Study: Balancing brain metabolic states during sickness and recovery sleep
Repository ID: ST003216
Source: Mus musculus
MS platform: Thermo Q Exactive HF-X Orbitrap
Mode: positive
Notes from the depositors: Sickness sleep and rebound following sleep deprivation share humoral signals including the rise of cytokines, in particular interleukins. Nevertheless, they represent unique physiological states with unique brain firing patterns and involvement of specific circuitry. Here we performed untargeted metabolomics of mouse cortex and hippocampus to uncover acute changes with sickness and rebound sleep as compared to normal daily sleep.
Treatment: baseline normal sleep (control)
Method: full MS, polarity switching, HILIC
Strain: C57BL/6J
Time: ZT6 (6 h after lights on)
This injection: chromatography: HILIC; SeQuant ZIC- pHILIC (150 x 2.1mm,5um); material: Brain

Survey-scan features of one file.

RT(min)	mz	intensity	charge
9.28	180.0686	3.9e7	1
9.28	138.0581	9.8e6	-
9.30	139.0551	1.6e7	-
9.30	110.0569	1.0e7	-
9.32	162.0581	7.5e6	1
9.34	110.0569	2.3e7	-
9.34	88.0756	7.3e6	-
9.36	139.0552	2.9e7	-
9.36	114.0913	8.6e6	-
9.36	118.0861	6.5e6	-
9.36	124.0869	3.3e6	-
9.38	110.0569	2.3e7	-
9.38	79.0430	4.5e6	-
9.39	139.0552	2.3e7	-
9.43	104.0705	1.2e7	-
9.49	114.0913	7.9e6	-
9.55	88.0755	5.7e6	-
9.58	176.9711	4.8e6	-
9.60	104.0705	1.1e7	-
9.64	176.9711	5.1e6	-
9.72	118.0861	6.0e6	-
9.74	249.0450	3.7e7	1
9.74	114.0913	8.4e6	-
9.74	271.0269	3.2e6	-
9.75	171.1127	4.2e6	-
9.79	122.0811	3.9e6	-
9.81	176.9711	5.6e6	-
9.87	104.0705	9.8e6	-
9.89	171.1127	4.4e6	-
9.91	104.0705	1.1e7	-
10.08	118.0861	6.3e6	-
10.17	88.0756	6.4e6	-
10.19	176.9711	8.5e6	-
10.30	88.0757	5.5e6	-
10.32	176.9711	8.3e6	-
10.40	104.0705	8.1e6	-
10.40	171.1127	3.4e6	-
10.53	88.0756	5.9e6	-
10.57	114.0914	7.5e6	-
10.61	104.0705	9.2e6	-
10.72	198.9530	4.4e6	-
10.74	118.0861	6.4e6	-
10.74	194.0844	4.4e6	-
10.78	88.0756	7.5e6	-
10.78	178.9751	3.9e6	-
10.80	114.0913	8.5e6	-
10.82	98.9841	8.3e6	-
10.83	176.9514	8.1e6	-
10.83	176.9662	8.0e6	-
10.83	176.9896	7.5e6	-
10.83	176.9746	6.4e6	-
10.83	280.9933	5.5e6	1
10.83	176.9878	3.3e6	-
10.85	158.9606	3.3e7	1
10.85	199.9870	1.9e7	1
10.85	369.9612	1.1e7	-
10.87	176.9710	1.1e9	1
10.87	352.9346	6.1e8	1
10.87	193.9976	4.3e8	1
10.87	528.8985	9.0e7	1
10.87	217.9976	5.6e7	1
10.87	704.8620	2.2e7	1
10.87	880.8257	7.5e6	1
10.87	88.2322	6.0e6	-
10.87	88.2330	4.5e6	-
10.91	176.9770	3.4e6	-
10.95	176.9675	9.4e6	-
10.95	352.9244	3.8e6	-
10.95	193.9933	3.5e6	-
11.00	88.0756	6.1e6	-
11.04	114.0913	8.2e6	-
11.09	88.0756	7.7e6	-
11.13	114.0913	8.9e6	-
11.34	212.0949	6.2e7	-
11.35	88.0757	7.5e6	-
11.41	88.0756	7.3e6	-
11.54	217.9976	1.7e7	-
11.54	104.0705	5.4e6	-
11.65	118.0861	7.1e6	-
11.65	194.0843	4.3e6	-
11.75	88.0756	7.8e6	-
11.75	118.0861	6.8e6	-
11.91	217.9976	1.1e7	-
11.91	118.0861	7.0e6	-
11.91	194.0844	4.0e6	-
12.05	88.0756	7.0e6	-
12.06	217.9976	1.1e7	-
12.10	114.0913	1.0e7	-
12.10	88.0757	1.0e7	-
12.12	118.0862	7.0e6	-
12.12	104.0705	6.1e6	-
12.23	88.0756	7.2e6	-
12.33	104.0705	5.1e6	-
12.33	194.0844	3.9e6	-
12.36	88.0756	7.2e6	-
12.42	104.0705	4.8e6	-
12.44	176.9712	1.5e8	-
12.44	88.0756	7.4e6	-
12.48	114.0913	8.9e6	-
12.63	114.0914	8.5e6	-
12.64	88.0756	7.1e6	-
12.68	104.0705	5.2e6	-
12.70	88.0757	6.3e6	-
12.79	118.0862	6.2e6	-
12.83	88.0757	7.0e6	-
12.85	149.0233	7.1e6	-
12.91	118.0862	7.8e6	-
12.96	114.0914	8.5e6	-
12.96	104.0706	5.2e6	-
12.96	194.0845	4.3e6	-
13.04	88.0757	7.0e6	-
13.04	118.0863	6.1e6	-
13.11	114.0913	9.8e6	-
13.11	149.0233	8.0e6	-
13.17	88.0757	7.3e6	-
13.30	114.0913	9.0e6	-
13.30	88.0756	7.7e6	-
13.34	217.9977	7.4e6	-
13.39	118.0862	6.8e6	-
13.47	114.0913	9.0e6	-
13.49	104.0705	4.9e6	-
13.54	155.1269	4.1e6	-
13.56	176.9712	1.2e8	-
13.56	88.0756	7.8e6	-
13.58	212.0950	5.3e7	-
13.58	118.0862	6.7e6	-
13.71	257.9325	1.1e7	-
13.71	592.8335	3.6e6	-
13.73	118.0862	6.2e6	-
13.77	88.0756	7.4e6	-
13.82	513.8627	3.4e6	-
13.84	337.8987	1.1e7	-
13.86	114.0913	9.1e6	-
13.90	114.0913	8.4e6	-
13.92	104.0705	4.4e6	-
13.95	88.0757	7.5e6	-
13.95	194.0847	3.7e6	-
13.97	185.1272	3.1e7	1
13.97	114.0913	9.4e6	-
14.01	118.0862	6.6e6	-
14.01	217.9977	6.5e6	-
14.01	104.0705	4.7e6	-
14.25	88.0757	7.8e6	-
14.29	158.9606	3.8e6	-
14.31	114.0914	8.8e6	-
14.42	217.9977	6.6e6	-
14.44	194.0845	4.3e6	-
14.46	88.0757	7.5e6	-
14.48	114.0913	9.5e6	-
14.63	149.0233	7.6e6	-
14.65	88.0757	7.5e6	-
14.70	118.0862	7.3e6	-
14.78	114.0913	1.0e7	-
14.78	217.9977	6.2e6	-
14.97	217.9977	5.7e6	-
14.99	88.0757	8.9e6	-
14.99	118.0862	7.6e6	-
14.99	104.0705	5.1e6	-
15.08	217.9976	5.4e6	-
15.19	118.0862	6.8e6	-
15.19	217.9976	6.0e6	-
15.19	194.0844	4.1e6	-
15.27	104.0705	4.2e6	-
15.34	88.0756	8.4e6	-
15.36	158.9607	3.6e6	-
15.47	118.0862	6.3e6	-
15.49	217.9977	5.4e6	-
15.55	149.0233	7.8e6	-
15.57	88.0757	8.2e6	-
15.59	114.0914	9.4e6	-
15.64	104.0706	4.4e6	-
15.66	88.0757	7.9e6	-
15.74	194.0845	4.0e6	-
15.77	104.0705	4.0e6	-
15.79	550.8806	4.5e6	1
15.81	374.9168	8.7e6	1
15.83	572.8625	4.0e6	1
15.83	194.0845	3.5e6	-
15.85	198.9531	2.2e7	1
15.85	104.0706	4.3e6	-
15.87	396.8987	6.0e6	1
15.89	418.8805	4.8e6	1
15.90	128.9535	1.2e7	-
15.90	220.9351	1.1e7	-
15.90	440.8625	4.0e6	-
15.92	114.0913	9.2e6	-
15.92	242.9169	8.1e6	-
15.92	462.8444	3.4e6	-
16.02	128.9535	2.4e7	1
16.02	264.8988	6.5e6	-
16.02	234.9177	4.9e6	1
16.02	168.9460	4.7e6	-
16.04	286.8807	4.4e6	-
16.04	274.9100	3.7e6	-
16.11	242.9170	8.1e6	-
16.13	220.9351	1.0e7	-
16.21	88.0757	7.9e6	-
16.21	396.8987	5.0e6	1
16.24	114.0913	9.3e6	-
16.24	214.9270	4.0e6	-
16.24	194.0845	3.6e6	-
16.34	214.9270	7.3e6	1
16.36	88.0757	8.1e6	-
16.36	135.1015	3.3e6	-
16.39	194.0845	4.0e6	-
16.45	114.0913	9.2e6	-
16.47	88.0757	8.1e6	-
16.49	104.0706	4.0e6	-
16.54	88.0756	8.3e6	-
16.54	374.9167	5.9e6	-
16.54	550.8804	3.3e6	-
16.60	104.0705	3.9e6	-
16.62	135.1015	3.3e6	-
16.66	104.0705	4.1e6	-
16.68	88.0756	8.3e6	-
16.79	88.0756	8.3e6	-
16.81	176.9712	9.5e7	-
16.81	149.0233	9.0e6	-
16.81	118.0862	7.6e6	-
16.81	194.0844	5.1e6	-
16.81	104.0705	4.6e6	-
16.83	114.0913	1.2e7	-
16.90	194.0845	4.4e6	-
16.90	104.0705	4.0e6	-
17.03	88.0756	8.1e6	-
17.05	352.9347	5.1e7	-
17.05	528.8986	9.4e6	-
17.13	88.0756	7.8e6	-
17.15	193.9977	3.5e7	-
17.16	114.0913	9.2e6	-
17.18	118.0862	6.1e6	-
17.18	104.0705	4.1e6	-
17.28	176.9711	8.6e7	-
17.28	88.0756	8.1e6	-
17.45	135.1015	3.2e6	-
17.52	194.0844	4.5e6	-
17.56	88.0756	9.2e6	-
17.56	114.0913	9.0e6	-
17.56	104.0705	4.2e6	-
17.63	114.0913	8.8e6	-
17.63	88.0756	7.2e6	-
17.69	217.9977	3.5e6	-
17.71	114.0913	8.9e6	-
17.71	88.0757	7.5e6	-
17.77	114.0913	9.4e6	-
17.77	104.0705	4.7e6	-
17.77	135.1015	3.3e6	-
17.84	114.0913	8.3e6	-
17.84	88.0757	7.2e6	-
17.95	194.0844	4.3e6	-
18.05	198.9531	6.3e6	-
18.08	114.0914	7.4e6	-
18.14	114.0913	8.9e6	-
18.14	194.0844	4.6e6	-
18.16	118.0861	5.8e6	-
18.16	104.0705	3.6e6	-
18.20	88.0756	8.0e6	-
18.20	217.9976	3.8e6	-
18.22	104.0705	4.0e6	-
18.54	104.0705	3.5e6	-
18.59	114.0913	1.0e7	-
18.59	118.0861	7.2e6	-
18.59	104.0705	5.3e6	-
18.59	217.9976	3.3e6	-
18.59	135.1015	3.2e6	-
18.69	114.0913	8.8e6	-
18.72	212.0949	5.7e7	1
18.72	88.0756	7.2e6	-
18.72	118.0861	5.6e6	-
18.72	104.0705	3.9e6	-
18.84	114.0913	8.6e6	-
19.04	194.0845	4.6e6	-
19.04	104.0705	3.9e6	-
19.23	114.0913	8.2e6	-
19.23	88.0757	6.5e6	-
19.31	149.0233	9.6e6	-
19.31	516.4255	7.9e6	1
19.31	276.1956	5.5e6	1
19.31	327.2526	4.1e6	1
19.31	488.3941	3.9e6	1
19.33	355.2839	5.1e6	1
19.33	544.4568	4.9e6	1
19.35	338.3414	7.7e6	1
19.35	88.0757	6.6e6	-
19.52	128.1070	4.7e6	-
19.66	128.1070	4.2e6	-
19.79	88.0757	5.9e6	-
19.83	114.0913	7.9e6	-
19.92	88.0756	6.2e6	-
19.92	124.0869	3.6e6	-
19.96	114.0913	7.3e6	-
20.19	88.0757	5.7e6	-
20.23	128.1069	5.3e6	-
20.25	114.0913	7.7e6	-
20.27	124.0869	4.6e6	-
20.39	239.1387	3.2e6	-
20.41	124.0869	5.3e6	-
20.43	128.1070	6.4e6	-
20.56	128.1069	7.4e6	-
20.56	88.0756	5.8e6	-
20.70	149.0232	5.0e6	-
20.79	128.1069	7.9e6	-
20.79	114.0912	7.5e6	-
20.79	124.0868	7.3e6	-
20.81	88.0756	5.9e6	-
20.87	124.0869	7.0e6	-
20.94	114.0913	6.9e6	-
21.04	128.1069	8.9e6	-
21.04	114.0913	8.2e6	-
21.06	88.0757	5.6e6	-
21.14	239.1388	4.5e6	-
21.16	124.0869	9.1e6	-
21.16	125.0709	3.8e6	-
21.29	88.0756	6.0e6	-
21.33	114.0913	7.5e6	-
21.37	124.0869	7.6e6	-
21.37	128.1069	7.4e6	-
21.50	239.1388	4.9e6	-
21.52	114.0913	8.0e6	-
21.56	88.0756	6.5e6	-
21.62	88.0757	5.2e6	-
21.65	128.1070	8.6e6	-
21.73	114.0914	7.7e6	-
21.73	239.1388	4.9e6	-
21.75	124.0869	9.4e6	-
21.79	114.0913	7.4e6	-
21.89	239.1388	4.7e6	-
21.96	124.0869	8.0e6	-
22.00	114.0913	7.1e6	-
22.06	114.0913	7.5e6	-
22.12	128.1069	7.7e6	-
22.15	124.0869	7.9e6	-
22.29	88.0756	6.7e6	-
22.36	114.0914	7.4e6	-
22.59	124.0869	8.0e6	-
22.59	114.0913	7.9e6	-
22.59	239.1388	4.9e6	-
22.71	171.1127	3.9e6	-
22.77	124.0869	8.4e6	-
22.77	88.0756	6.7e6	-
22.77	98.0712	3.3e6	-
22.82	114.0913	7.8e6	-
22.92	124.0869	7.8e6	-
22.92	171.1127	4.1e6	-
22.94	114.0913	7.8e6	-
23.00	239.1388	4.9e6	-
23.00	104.0705	3.3e6	-
23.09	124.0869	8.0e6	-
23.13	88.0756	5.9e6	-
23.17	104.0705	3.5e6	-
23.19	114.0913	7.5e6	-
23.32	124.0869	8.6e6	-
23.32	114.0913	8.2e6	-
23.32	128.1069	8.1e6	-
23.42	194.0844	3.2e6	-
23.61	124.0869	8.3e6	-
23.61	104.0705	3.6e6	-
23.74	124.0869	8.3e6	-
23.74	194.0845	3.3e6	-
23.86	114.0913	8.9e6	-
23.88	124.0869	8.3e6	-
23.90	128.1069	8.7e6	-
23.90	171.1127	4.7e6	-
23.99	114.0913	8.3e6	-
23.99	194.0845	3.5e6	-
24.07	88.0756	6.6e6	-
24.14	114.0913	8.1e6	-
24.39	128.1069	9.6e6	-
24.39	124.0869	9.3e6	-
24.39	114.0913	9.0e6	-
24.39	171.1127	5.3e6	-
24.39	239.1388	5.2e6	-
24.39	104.0705	5.0e6	-
24.39	125.0709	4.4e6	-
24.39	194.0845	4.1e6	-
24.39	118.0862	3.8e6	-
24.47	128.1069	9.4e6	-
24.47	114.0913	9.1e6	-
24.47	88.0756	6.4e6	-
24.47	239.1388	4.8e6	-
24.47	104.0705	4.8e6	-
24.49	194.0845	3.9e6	-
24.54	124.0869	9.1e6	-
24.54	88.0757	6.5e6	-
24.54	118.0862	3.8e6	-
24.74	88.0756	6.6e6	-
24.75	128.1069	9.1e6	-
24.79	124.0869	8.5e6	-
24.85	114.0914	8.2e6	-
24.91	88.0756	6.3e6	-
24.98	104.0705	5.1e6	-
25.00	124.0869	8.7e6	-
25.00	114.0913	8.4e6	-
25.00	88.0756	6.7e6	-
25.00	130.1590	3.2e6	-
25.04	114.0913	8.8e6	-
25.04	239.1388	4.9e6	-
25.04	194.0845	4.1e6	-
25.14	114.0913	8.3e6	-
25.15	114.0912	8.3e6	-
